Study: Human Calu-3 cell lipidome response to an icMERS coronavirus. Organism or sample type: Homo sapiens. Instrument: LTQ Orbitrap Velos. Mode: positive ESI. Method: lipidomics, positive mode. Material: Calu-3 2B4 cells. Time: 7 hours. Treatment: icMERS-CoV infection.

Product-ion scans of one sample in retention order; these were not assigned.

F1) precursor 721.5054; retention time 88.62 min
703.8896 100
703.1509 87
661.4481 45
575.6267 41
662.5980 40
663.5954 38
621.5009 37
704.6848 33
636.2294 29
581.5189 25

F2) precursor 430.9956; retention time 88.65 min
98.9838 100
208.9528 24
311.2940 22
104.9920 22
210.9497 13
312.2975 6
343.0143 6
361.0273 5
258.2900 3
305.1280 3

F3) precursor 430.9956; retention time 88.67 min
320.9042 100
318.9013 37
413.3469 29
311.3282 26
349.0130 25
343.1470 14
373.1276 13
312.2635 10
371.0750 10
414.2662 9

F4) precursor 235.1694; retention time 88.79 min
192.9724 100
217.2131 41
178.9617 15
175.1397 11
161.0850 7
177.2231 6
193.8798 6
180.0211 5
105.0823 5
94.9692 4

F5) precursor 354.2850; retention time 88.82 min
103.0844 100
174.9962 48
337.1642 38
336.1870 27
295.1725 10
294.3656 8
268.9953 7
267.1517 6
273.1688 6
296.1311 5

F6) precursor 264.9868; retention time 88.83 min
222.9767 100
264.9867 85
223.9779 79
224.9787 25
221.9928 6
247.2419 4
247.9729 2

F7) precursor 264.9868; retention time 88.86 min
247.2119 100
205.1440 8
125.1172 7
135.1051 7
207.1224 7
223.1104 6
208.8444 6
229.1517 5
149.1258 5
177.1732 5

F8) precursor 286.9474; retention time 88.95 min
104.9920 100
177.0674 27
204.9556 4
205.0446 4
224.9664 3
160.9778 3
277.2814 2
150.8755 2
189.8670 2
152.0988 2

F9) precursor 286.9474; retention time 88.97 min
104.9873 100
269.1693 32
227.1649 21
177.0776 19
245.1440 16
204.9652 13
229.0310 11
239.1695 7
270.1414 6
203.9021 5

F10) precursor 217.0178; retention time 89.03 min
157.0836 100
199.0520 95
154.9696 93
173.0287 78
174.9372 19
115.1196 16
128.9983 15
111.1204 14
58.9828 10
114.0867 10

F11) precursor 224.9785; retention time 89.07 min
207.2049 100
179.0872 22
151.1461 14
165.0489 13
183.1002 12
208.2026 11
136.9934 11
189.1549 11
182.1329 10
167.0960 9

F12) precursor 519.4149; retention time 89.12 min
501.5703 100
459.3232 37
461.2828 32
502.4056 24
483.4659 16
437.1703 16
434.1193 15
460.3239 14
462.2024 14
510.8008 13

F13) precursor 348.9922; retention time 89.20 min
331.2088 100
291.0860 52
305.1908 36
289.1920 36
267.0067 32
195.1141 28
233.2133 24
243.0899 23
261.1298 18
179.0716 17

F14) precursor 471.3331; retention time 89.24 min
453.3649 100
411.1043 59
413.2743 43
387.0799 35
454.3928 33
271.2729 29
383.4187 25
397.2850 22
287.0406 22
411.9831 22

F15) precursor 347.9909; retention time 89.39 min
330.2604 100
331.2517 30
276.2809 21
306.1615 16
291.0486 15
260.2005 14
262.9974 13
137.9865 12
253.2073 10
302.2041 9

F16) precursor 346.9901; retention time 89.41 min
329.2319 100
287.1353 47
289.0143 42
305.1973 30
265.1017 25
186.9215 16
203.1071 15
191.2008 15
223.0947 13
235.2321 13

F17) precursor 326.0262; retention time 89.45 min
265.9400 100
266.9559 47
308.3296 32
307.3575 9
309.2505 8
268.1591 6
181.9788 5
243.8941 4
211.8148 4
251.0481 3

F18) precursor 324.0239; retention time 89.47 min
264.1027 100
264.9572 93
306.2741 77
266.0724 31
305.3114 28
307.2147 24
263.3293 16
239.1023 13
243.1031 11
267.1339 10

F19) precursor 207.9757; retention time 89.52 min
207.9761 100
166.0869 3
151.1226 1
190.1219 1
100.0037 1
123.8455 1

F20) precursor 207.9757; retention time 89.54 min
190.1479 100
191.1182 91
180.2134 82
166.0125 78
166.9340 55
116.1426 51
163.1520 45
162.0522 34
86.1026 30
136.9975 25

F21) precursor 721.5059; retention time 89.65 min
703.7697 100
661.5874 86
704.5723 72
703.0397 44
636.4211 37
647.6060 33
663.3983 32
716.2816 32
686.4760 28
705.6360 26

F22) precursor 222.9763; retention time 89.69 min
205.0554 100
163.0837 24
181.1075 17
177.0471 16
182.0074 14
206.0522 13
165.1122 13
186.9997 11
207.0568 11
112.9898 8

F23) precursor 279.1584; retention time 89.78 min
205.0327 100
261.2488 95
148.9742 37
167.0725 31
221.1563 20
219.1908 20
262.2613 19
172.1390 16
243.2055 14
235.1518 11

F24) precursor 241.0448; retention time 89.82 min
181.9789 100
181.0237 81
139.9972 54
182.9918 37
163.9973 23
180.9948 21
139.9685 12
163.9684 12
199.0341 10
158.0076 5

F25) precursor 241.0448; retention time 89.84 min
180.9917 100
181.9650 68
223.1017 37
182.9538 13
205.1749 10
224.1414 9
199.1107 7
195.1943 6
139.0991 5
111.0433 3

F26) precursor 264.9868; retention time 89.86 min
222.9767 100
264.9868 88
223.9780 82
224.9788 26
221.9925 6
247.2421 4

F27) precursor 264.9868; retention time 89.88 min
247.1479 100
205.0233 13
151.0921 10
111.0543 10
149.0682 9
135.0471 8
248.1495 7
121.0305 6
177.1320 6
95.0706 6

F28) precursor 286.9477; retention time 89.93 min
104.9920 100
177.0672 24
204.9555 3
224.9700 3
222.9687 2
203.9834 2
228.2096 2

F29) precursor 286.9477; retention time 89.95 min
104.9206 100
177.0544 33
245.1586 24
204.9892 23
269.1551 20
227.1487 14
270.2688 13
229.0681 11
259.2173 8
155.1534 8

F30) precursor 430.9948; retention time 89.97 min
98.9838 100
208.9530 44
104.9920 38
311.2943 26
210.9500 23
320.9187 8
312.2980 8
318.9260 5
343.0141 5
341.0251 4
